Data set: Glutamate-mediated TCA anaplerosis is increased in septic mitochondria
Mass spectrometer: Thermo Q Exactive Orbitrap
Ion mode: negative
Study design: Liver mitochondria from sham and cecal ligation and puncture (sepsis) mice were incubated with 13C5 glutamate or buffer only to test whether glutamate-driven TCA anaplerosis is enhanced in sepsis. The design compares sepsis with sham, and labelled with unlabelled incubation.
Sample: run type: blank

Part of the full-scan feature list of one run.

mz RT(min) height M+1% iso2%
599.412 32.20 2.4e6 45 -
577.428 32.20 1.4e6 46 -
621.393 32.20 1.2e6 39 -
297.244 32.21 7.7e6 19 -
299.194 32.21 2.4e6 20 -
486.429 32.21 2.3e6 30 -
478.371 32.21 2.0e6 36 -
299.195 32.22 1.7e6 28 -
485.434 32.23 7.6e6 30 9
494.434 32.23 1.7e6 33 -
329.192 32.23 1.5e6 26 -
816.692 32.23 1.2e6 48 -
783.693 32.24 3.8e6 - -
727.599 32.24 2.0e6 58 -
749.580 32.24 1.6e6 52 -
793.677 32.26 1.2e6 - -
759.664 32.27 9.0e6 51 13
784.696 32.27 1.8e6 27 -
855.785 32.28 8.0e6 53 17
811.760 32.28 1.3e6 58 15
300.255 32.28 1.2e6 19 -
455.387 32.29 4.1e6 29 -
877.766 32.29 3.9e6 61 17
773.679 32.29 3.8e6 58 14
823.759 32.29 1.9e6 52 -
402.324 32.29 1.3e6 - -
751.550 32.30 8.5e6 48 9
509.395 32.30 4.7e6 28 6
825.775 32.30 3.6e6 54 15
871.722 32.30 2.0e6 53 14
384.175 32.31 2.3e6 29 -
873.748 32.33 1.9e6 63 22
324.154 32.33 1.9e6 12 -
323.154 32.34 1.5e7 9 9
443.329 32.34 2.9e6 28 -
265.218 32.34 2.3e6 17 -
223.083 32.34 1.6e6 - -
568.508 32.37 4.0e6 35 6
171.103 32.39 4.6e6 - -
157.124 32.39 1.8e6 - -
357.313 32.41 3.3e6 19 -
299.260 32.42 5.8e6 - -
496.414 32.42 4.7e6 30 5
517.460 32.44 5.4e6 32 6
254.221 32.45 1.0e7 9 -
371.329 32.45 3.6e6 23 -
481.334 32.46 6.0e6 35 5
267.245 32.47 3.1e6 16 -
387.324 32.48 4.7e6 - -
409.381 32.48 1.3e6 33 -
469.403 32.49 8.3e6 29 5
554.528 32.49 5.5e6 37 6
445.358 32.49 2.7e6 31 33
208.171 32.49 1.6e6 13 -
341.271 32.50 2.5e6 22 -
459.382 32.51 2.1e6 - -
383.329 32.51 1.7e6 26 -
360.292 32.51 1.6e6 29 -
314.271 32.55 4.2e6 18 -
485.398 32.55 1.9e6 31 -
467.424 32.56 1.5e6 33 -
413.376 32.57 5.4e6 26 3
397.381 32.57 2.1e6 28 -
341.282 32.58 3.1e6 19 -
400.298 32.58 1.5e6 28 -
428.319 32.61 1.9e6 32 -
391.275 32.61 1.3e6 24 -
370.309 32.61 1.3e6 28 -
327.303 32.62 3.4e6 23 -
681.615 32.63 1.9e6 47 -
337.287 32.63 1.3e6 26 -
557.455 32.63 2.6e6 31 -
255.225 32.64 2.6e6 - -
639.606 32.64 2.2e6 - -
413.340 32.64 1.5e6 26 -
253.211 32.64 1.3e6 - -
585.494 32.66 3.0e6 40 -
599.509 32.66 1.5e6 - -
651.605 32.67 5.8e6 46 10
335.221 32.67 2.9e6 18 -
455.423 32.72 4.5e6 28 -
555.440 32.72 2.1e6 37 -
465.408 32.76 3.3e6 32 -
429.371 32.76 1.3e6 - -
570.487 32.79 1.2e7 35 7
510.466 32.79 5.0e6 31 6
573.461 32.79 3.5e6 39 7
546.442 32.79 3.0e6 33 26
156.103 32.80 1.3e7 9 -
318.245 32.80 5.6e6 22 -
485.398 32.80 3.5e6 27 -
511.450 32.80 3.4e6 28 -
469.439 32.80 2.4e6 33 -
405.254 32.80 1.9e6 18 29
296.297 32.80 1.5e6 18 -
671.100 32.80 1.3e6 - -
462.335 32.83 1.6e7 26 4
359.259 32.83 2.4e6 23 -
438.291 32.84 4.2e6 24 29
482.434 32.84 1.7e6 28 -
704.537 32.84 1.6e6 38 -
313.276 32.84 2.5e6 - -
355.334 32.85 2.7e6 22 -
329.282 32.85 2.0e6 19 -
463.369 32.87 1.0e7 25 33
490.388 32.87 1.6e6 27 -
633.493 32.87 1.4e6 37 -
729.615 32.87 1.4e6 43 -
699.605 32.88 2.0e6 50 13
353.307 32.88 1.9e6 - -
335.271 32.88 1.2e6 25 -
455.387 32.89 4.3e6 28 -
526.461 32.89 3.3e6 33 -
669.616 32.89 2.9e6 43 12
840.573 32.90 2.3e6 - -
554.528 32.91 7.6e6 34 6
817.577 32.91 3.0e6 - -
339.302 32.91 1.9e6 23 -
512.445 32.91 1.8e6 - -
431.343 32.92 1.7e6 22 -
573.494 32.93 3.5e6 - -
471.382 32.93 1.4e6 38 -
323.221 32.95 3.6e6 19 -
639.605 32.96 1.1e7 42 10
587.510 32.96 2.2e6 - -
574.497 32.96 1.3e6 - -
341.318 32.99 1.5e6 26 -
159.103 33.03 1.4e7 - -
441.371 33.03 2.4e6 - -
557.455 33.03 1.2e6 34 39
469.403 33.04 7.4e6 28 4
325.323 33.04 6.2e6 - -
357.313 33.04 4.3e6 22 -
445.357 33.04 1.4e6 33 34
351.291 33.04 1.4e6 28 -
208.171 33.04 1.2e6 14 -
528.440 33.06 1.5e6 29 -
471.418 33.06 1.2e6 33 -
413.376 33.07 9.9e6 24 3
473.398 33.07 2.8e6 29 -
449.353 33.07 1.8e6 21 25
311.296 33.11 4.1e6 - -
326.327 33.11 1.2e6 - -
299.271 33.12 1.1e7 17 -
497.434 33.16 2.5e6 - -
459.382 33.17 2.2e6 - -
407.329 33.18 2.5e6 26 -
279.225 33.19 2.8e6 13 -
395.366 33.20 4.6e6 - -
725.594 33.23 1.2e6 59 17
559.475 33.24 6.6e6 36 7
611.509 33.24 6.1e6 42 9
361.237 33.24 5.8e6 - -
928.843 33.24 3.0e6 - -
625.524 33.24 2.5e6 48 -
581.457 33.24 1.8e6 38 -
396.369 33.24 1.4e6 - -
279.227 33.26 2.9e6 20 -
663.605 33.26 2.4e6 - -
526.461 33.27 5.0e6 34 4
942.858 33.27 1.8e6 - -
461.271 33.27 1.7e6 - -
397.381 33.29 4.0e6 26 -
371.329 33.29 2.3e6 20 -
459.409 33.30 4.6e6 - -
379.370 33.30 2.3e6 27 -
440.351 33.30 1.6e6 30 -
929.846 33.31 2.1e6 30 11
461.117 33.31 2.0e6 - -
413.340 33.32 1.2e6 30 -
482.434 33.33 1.7e6 32 -
883.530 33.34 1.7e6 63 -
529.460 33.34 1.3e6 - -
818.590 33.36 3.6e6 - -
279.244 33.36 2.1e6 17 -
761.580 33.36 1.4e6 46 -
267.245 33.38 1.7e6 20 -
599.062 33.38 1.6e6 43 34
387.324 33.38 1.5e6 - -
294.136 33.38 1.4e6 18 -
239.177 33.42 2.6e6 - -
415.319 33.42 1.7e6 24 -
414.303 33.43 1.2e6 32 -
221.167 33.44 1.2e6 14 -
481.439 33.45 4.3e6 29 4
466.392 33.47 1.3e6 31 -
528.476 33.50 2.8e6 32 6
339.234 33.56 5.9e6 - -
505.377 33.56 4.1e6 - -
455.387 33.56 3.8e6 26 -
857.515 33.56 1.8e6 48 -
406.227 33.57 1.8e6 17 -
405.224 33.60 5.5e6 - -
517.460 33.61 5.1e6 33 6
486.429 33.62 3.4e6 25 -
786.527 33.62 1.8e6 48 -
801.710 33.62 1.3e6 56 16
405.305 33.63 1.1e7 21 -
345.284 33.63 5.8e6 19 -
240.234 33.63 5.7e6 13 -
331.268 33.63 5.5e6 18 -
485.398 33.63 5.4e6 29 -
341.282 33.63 4.6e6 18 -
223.029 33.63 4.1e6 - -
239.060 33.63 2.5e6 8 10
337.323 33.63 2.5e6 - -
463.330 33.63 2.1e6 - -
536.445 33.63 1.6e6 30 -
747.517 33.63 1.6e6 - -
787.695 33.63 1.5e6 52 13
340.237 33.63 1.5e6 - -
419.342 33.63 1.3e6 - -
339.302 33.67 1.8e6 - -
610.590 33.67 5.5e6 39 8
395.366 33.67 4.9e6 24 -
810.527 33.67 3.1e6 47 -
401.340 33.71 3.7e6 26 -
885.546 33.71 2.1e6 55 -
341.318 33.72 6.5e6 20 2
427.356 33.72 3.5e6 - -
467.423 33.73 3.2e6 - -
141.017 33.78 1.4e7 - -
441.408 33.81 1.5e6 31 -
485.434 33.81 1.4e6 30 -
159.103 33.82 1.5e7 - -
480.455 33.82 1.1e7 31 5
552.476 33.82 8.2e6 34 5
444.390 33.82 4.8e6 - -
516.432 33.82 2.1e6 33 31
543.450 33.82 1.2e6 31 -
526.461 33.89 1.0e7 31 6
596.575 33.93 1.3e7 38 8
681.652 34.01 1.5e6 - -
159.103 34.03 1.4e7 - -
96.960 34.03 2.1e6 - -
365.268 34.04 3.4e6 - -
212.076 34.10 1.5e7 - -
301.218 34.10 1.2e7 20 -
383.221 34.12 1.3e6 - -
345.016 34.18 4.2e6 11 -
263.013 34.21 1.4e6 - -
427.020 34.23 3.5e6 - -
509.024 34.25 2.1e6 - -
591.026 34.29 1.3e6 - -
223.021 34.34 1.1e7 7 1
469.031 34.35 1.3e7 15 3
455.015 34.35 1.2e6 - -
551.034 34.36 8.4e6 - -
633.036 34.36 5.3e6 - -
797.040 34.36 2.2e6 21 -
715.038 34.38 4.1e6 20 5
552.037 34.40 1.3e6 - -
373.012 34.48 1.7e6 - -
241.107 34.49 1.7e6 - -
212.076 34.58 1.0e7 - -
159.103 34.75 8.6e6 - -
115.921 34.75 4.7e6 - -
127.002 34.75 2.4e6 - -
141.017 34.92 1.6e7 - -
365.033 34.92 2.0e6 11 13
217.004 34.93 7.5e6 - -
283.029 34.93 4.3e6 5 14
115.921 34.93 3.8e6 - -
187.010 34.93 1.7e6 - -
343.038 34.95 2.5e6 21 28
115.921 35.04 4.3e6 - -
299.007 35.04 1.5e6 11 -
231.979 35.04 1.5e6 - -
217.004 35.05 1.4e7 7 1
141.017 35.10 1.5e7 - -
159.103 35.10 8.1e6 - -
299.007 35.10 1.5e6 - -
141.017 35.14 1.3e7 - -
115.921 35.14 3.4e6 - -
115.921 35.21 3.6e6 - -
234.977 35.21 1.8e6 - -
115.921 35.25 3.5e6 - -
115.921 35.33 3.7e6 - -
159.103 35.37 8.9e6 - -
115.921 35.49 3.2e6 - -
159.103 35.50 9.5e6 - -
159.103 35.51 8.8e6 - -
141.017 35.62 1.1e7 - -
115.921 35.62 3.4e6 - -
115.921 35.84 2.9e6 - -
141.017 35.85 1.0e7 - -
159.103 35.88 8.4e6 - -
141.017 35.88 8.0e6 - -
159.103 35.90 1.0e7 - -
159.103 36.01 9.4e6 - -
141.017 36.01 7.6e6 - -
179.015 36.08 4.5e6 - -
115.921 36.08 2.2e6 - -
159.103 36.15 9.0e6 - -
115.921 36.15 2.1e6 - -
141.017 36.16 6.8e6 - -
159.103 36.20 9.1e6 - -
159.103 36.53 9.0e6 - -
141.017 36.53 5.4e6 - -
